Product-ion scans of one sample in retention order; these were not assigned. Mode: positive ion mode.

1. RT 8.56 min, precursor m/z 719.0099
peaks = {87.048: 236, 103.045: 273, 108.091: 229, 115.080: 255, 117.096: 1000, 157.108: 246, 157.125: 311, 175.137: 822, 233.178: 319, 389.256: 298, 433.243: 285, 549.327: 292, 665.406: 264, 692.473: 201}

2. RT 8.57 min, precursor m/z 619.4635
peaks = {87.050: 702, 89.065: 257, 99.086: 232, 108.090: 626, 115.079: 376, 117.096: 1000, 133.090: 258, 157.127: 594, 175.138: 832, 233.176: 332, 447.297: 239, 477.990: 458, 540.011: 834, 558.019: 365}

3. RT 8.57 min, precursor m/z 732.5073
peaks = {108.090: 359, 115.080: 298, 117.095: 1000, 137.111: 254, 157.126: 283, 166.131: 235, 175.138: 738, 233.179: 379, 389.256: 339, 419.225: 328, 505.333: 238, 728.806: 348, 729.472: 592, 729.960: 279}

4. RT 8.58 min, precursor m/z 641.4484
peaks = {117.096: 594, 157.126: 173, 175.137: 444, 186.128: 230, 233.178: 246, 313.201: 295, 331.211: 350, 389.253: 600, 447.294: 1000, 448.299: 260, 503.324: 180, 505.336: 586, 563.378: 479, 621.416: 280}

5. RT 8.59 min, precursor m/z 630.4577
peaks = {108.091: 230, 115.080: 234, 117.096: 790, 157.107: 263, 175.137: 625, 233.179: 340, 313.202: 242, 331.209: 292, 389.254: 897, 447.294: 1000, 448.299: 249, 505.336: 832, 563.378: 545, 621.426: 342}

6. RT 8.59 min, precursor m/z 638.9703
peaks = {117.096: 509, 157.127: 236, 175.137: 540, 313.203: 214, 331.212: 295, 389.252: 524, 447.295: 507, 505.334: 464, 563.381: 271, 621.420: 249, 635.412: 629, 635.749: 1000, 636.083: 636, 636.415: 348}

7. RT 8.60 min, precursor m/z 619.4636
peaks = {87.049: 544, 99.085: 636, 108.091: 359, 115.081: 358, 117.096: 1000, 133.091: 323, 157.125: 527, 175.136: 626, 313.202: 305, 389.251: 423, 447.289: 360, 540.005: 787, 558.021: 368, 597.353: 329}

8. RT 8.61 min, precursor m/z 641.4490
peaks = {117.096: 1000, 157.106: 293, 175.137: 571, 186.129: 278, 233.179: 301, 313.199: 418, 331.211: 543, 371.243: 305, 389.253: 927, 447.294: 977, 448.297: 295, 505.334: 831, 563.378: 564, 621.419: 590}

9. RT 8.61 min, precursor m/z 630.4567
peaks = {99.086: 257, 117.096: 963, 157.124: 396, 175.137: 785, 233.180: 357, 255.160: 221, 313.199: 287, 331.212: 324, 389.254: 1000, 447.296: 707, 505.338: 818, 563.377: 744, 621.419: 399, 622.422: 214}

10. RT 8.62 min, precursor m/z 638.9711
peaks = {117.095: 684, 157.125: 232, 175.136: 514, 186.127: 251, 331.212: 250, 389.253: 571, 447.297: 577, 505.337: 428, 563.376: 344, 621.420: 302, 635.415: 704, 635.749: 1000, 636.084: 632, 636.413: 268}

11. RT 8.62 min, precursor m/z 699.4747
peaks = {87.050: 368, 99.086: 484, 117.096: 1000, 175.137: 601, 233.180: 465, 389.221: 403, 389.252: 392, 447.265: 459, 447.288: 497, 505.301: 367, 505.326: 441, 621.377: 357, 670.459: 382, 679.432: 380}

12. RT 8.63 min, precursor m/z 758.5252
peaks = {115.080: 450, 117.097: 999, 157.111: 362, 175.137: 1000, 177.118: 365, 233.178: 432, 389.250: 443, 391.233: 407, 447.293: 359, 507.318: 426, 623.394: 375, 681.440: 501, 713.954: 350, 739.479: 389}

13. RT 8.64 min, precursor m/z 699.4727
peaks = {99.085: 332, 115.080: 331, 117.096: 1000, 175.136: 631, 233.178: 403, 389.215: 410, 389.254: 466, 447.295: 562, 505.313: 426, 563.341: 455, 621.381: 386, 670.455: 510, 670.955: 286, 679.426: 402}

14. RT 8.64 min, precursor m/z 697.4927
peaks = {99.085: 324, 117.059: 491, 117.096: 1000, 133.090: 294, 175.137: 962, 233.179: 401, 389.218: 472, 389.250: 566, 447.260: 358, 447.293: 412, 505.306: 308, 621.378: 293, 670.460: 381, 679.424: 350}

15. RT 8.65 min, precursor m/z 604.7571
peaks = {117.096: 576, 133.090: 304, 157.108: 342, 175.139: 449, 233.174: 400, 371.240: 368, 389.256: 1000, 404.241: 345, 437.235: 423, 447.295: 872, 491.300: 316, 495.282: 355, 505.340: 683, 563.374: 513}

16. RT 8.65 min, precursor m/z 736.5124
peaks = {99.086: 368, 115.081: 323, 117.095: 1000, 157.126: 344, 175.137: 806, 186.128: 414, 233.178: 370, 313.200: 261, 389.254: 297, 447.293: 480, 463.293: 277, 505.336: 496, 563.372: 252, 695.453: 398}

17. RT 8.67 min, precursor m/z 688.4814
peaks = {115.080: 577, 117.060: 594, 117.096: 1000, 157.125: 436, 175.101: 397, 175.138: 941, 389.218: 521, 447.261: 628, 505.302: 717, 563.343: 638, 621.386: 474, 679.418: 443, 684.783: 471, 685.116: 667}

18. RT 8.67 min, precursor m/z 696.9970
peaks = {115.080: 439, 117.059: 419, 117.096: 1000, 157.126: 477, 175.137: 688, 233.177: 617, 389.252: 666, 447.297: 614, 505.303: 458, 563.346: 477, 670.459: 434, 670.958: 562, 693.477: 929, 693.976: 497}

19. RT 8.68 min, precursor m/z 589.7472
peaks = {115.079: 384, 117.094: 937, 133.090: 507, 175.137: 596, 177.117: 376, 233.180: 392, 371.239: 376, 389.253: 604, 393.211: 664, 447.294: 1000, 505.336: 673, 509.297: 461, 563.379: 390, 567.335: 426}

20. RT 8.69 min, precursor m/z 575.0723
peaks = {87.050: 351, 99.086: 403, 117.096: 929, 133.091: 360, 175.136: 549, 331.204: 338, 349.189: 435, 389.251: 1000, 407.226: 330, 447.292: 848, 476.300: 345, 505.336: 635, 523.310: 332, 563.372: 513}

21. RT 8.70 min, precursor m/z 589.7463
peaks = {115.082: 304, 117.097: 438, 133.092: 363, 166.094: 320, 175.136: 521, 331.209: 370, 389.255: 1000, 393.213: 343, 447.292: 712, 505.339: 870, 506.343: 288, 567.343: 308, 586.380: 603, 586.710: 352}

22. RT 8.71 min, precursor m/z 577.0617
peaks = {87.048: 300, 99.085: 288, 117.095: 543, 133.089: 320, 175.137: 447, 313.202: 427, 331.208: 338, 349.186: 514, 389.252: 504, 418.258: 299, 447.294: 1000, 505.330: 705, 523.311: 389, 563.366: 578}

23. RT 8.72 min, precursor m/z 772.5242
peaks = {99.086: 276, 103.044: 413, 117.096: 1000, 157.126: 268, 175.136: 766, 186.129: 338, 233.177: 273, 389.251: 372, 419.226: 338, 447.292: 423, 593.355: 343, 651.395: 309, 709.438: 312, 767.476: 335}

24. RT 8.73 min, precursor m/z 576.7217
peaks = {99.085: 374, 115.081: 376, 117.094: 600, 133.091: 485, 157.127: 566, 175.136: 689, 314.204: 333, 331.213: 501, 389.251: 1000, 418.254: 362, 447.286: 864, 505.327: 740, 534.339: 315, 563.370: 409}

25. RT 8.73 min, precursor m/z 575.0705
peaks = {89.067: 314, 117.097: 952, 133.092: 342, 175.139: 625, 186.123: 309, 233.179: 385, 313.202: 521, 331.212: 337, 349.182: 699, 389.249: 1000, 407.230: 428, 447.288: 737, 505.335: 464, 571.703: 306}

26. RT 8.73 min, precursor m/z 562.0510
peaks = {87.051: 422, 115.079: 472, 117.096: 1000, 133.091: 728, 175.138: 859, 233.178: 415, 313.200: 415, 371.244: 352, 389.253: 780, 390.259: 365, 425.264: 527, 447.291: 901, 505.337: 771, 559.383: 681}

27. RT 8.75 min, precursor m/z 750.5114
peaks = {117.095: 476, 157.127: 199, 175.136: 307, 233.179: 224, 389.254: 196, 447.297: 219, 505.337: 199, 607.370: 204, 711.956: 206, 723.452: 191, 747.485: 833, 747.822: 1000, 748.154: 695, 748.490: 354}

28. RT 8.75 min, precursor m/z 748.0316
peaks = {99.086: 240, 115.081: 224, 117.096: 512, 157.127: 264, 175.137: 486, 233.180: 260, 433.243: 190, 447.290: 256, 505.335: 187, 607.364: 228, 744.846: 828, 745.182: 1000, 745.515: 764, 745.853: 462}

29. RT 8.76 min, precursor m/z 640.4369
peaks = {89.065: 369, 99.086: 516, 115.080: 346, 117.096: 1000, 133.090: 536, 175.139: 362, 177.116: 435, 313.203: 400, 371.244: 340, 389.256: 483, 447.294: 509, 505.329: 302, 563.374: 326, 621.419: 426}

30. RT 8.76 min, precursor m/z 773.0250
peaks = {87.049: 271, 117.096: 1000, 133.091: 238, 157.125: 265, 175.137: 707, 186.129: 269, 233.179: 355, 389.254: 338, 447.295: 283, 477.273: 253, 563.378: 350, 651.394: 306, 709.437: 230, 771.494: 360}

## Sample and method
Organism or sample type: Mus musculus
Acquired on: impact
Treatment: Trypanosoma cruzi infection (CL+Luc)
Health: Chagas disease (infected)
Method: LC-MS C18 positive ESI, maXis Impact
Extract: 50% methanol
Infection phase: post
Material: feces
Time: day 28 post-infection
Latitude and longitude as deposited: 32.84 N, 117.26 W
